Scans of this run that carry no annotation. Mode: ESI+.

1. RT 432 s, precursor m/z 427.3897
135.120 7
151.113 8
153.130 7
248.858 9
249.868 8
302.145 8
311.295 21
324.325 100
325.328 37
326.336 5
356.205 8

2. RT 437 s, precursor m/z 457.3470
138.024 8
147.118 8
150.092 9
151.150 8
195.092 8
208.971 8
227.089 8
337.190 5
455.246 6
457.349 100

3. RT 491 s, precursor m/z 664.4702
87.044 100
123.044 30
125.097 49
137.132 34
168.105 32
179.074 34
189.111 37
196.097 31
212.103 60
283.266 87
309.283 90
311.295 100
312.297 40
351.210 44
359.200 39
409.227 32
439.207 55
455.375 61
477.364 91
478.356 40
495.266 41
496.288 61
505.345 66
506.346 47
523.365 34
537.293 34
551.319 55
662.453 45

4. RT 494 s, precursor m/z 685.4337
133.083 10
137.139 7
177.114 7
188.104 8
189.114 9
216.933 7
221.123 6
227.132 8
229.140 6
231.143 7
238.169 7
241.147 7
311.293 28
312.295 8
330.164 7
339.290 7
349.167 7
353.224 7
357.213 6
377.209 7
377.777 7
415.241 9
472.734 7
481.384 7
483.372 17
498.946 7
666.461 6
685.435 100

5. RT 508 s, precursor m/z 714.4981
95.084 9
133.093 15
135.121 11
143.112 10
145.055 9
147.104 9
192.182 11
203.128 12
250.255 12
251.122 14
251.252 13
262.252 100
263.253 10
272.258 15
280.261 20
283.263 15
296.176 9
311.295 22
313.127 13
320.300 10
331.168 9
361.900 11
429.915 10
504.475 18
516.475 24
518.500 11
519.498 12
640.365 10

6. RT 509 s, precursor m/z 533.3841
82.947 7
91.054 8
147.111 7
151.117 5
184.890 11
185.888 7
191.072 8
197.075 12
205.121 5
223.134 7
249.110 7
251.118 5
282.277 6
531.446 6
533.383 100

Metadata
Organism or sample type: Homo sapiens
Mass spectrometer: maXis
Sample: extract: methanol 100%; material: axilla skin swab; clinical group: transplant recipients, chronic illness; method: reverse phase C18, ESI positive, maXis Impact HD; side: Left; time: lab visit; treatment: immunosuppressant therapy after organ transplant
Project: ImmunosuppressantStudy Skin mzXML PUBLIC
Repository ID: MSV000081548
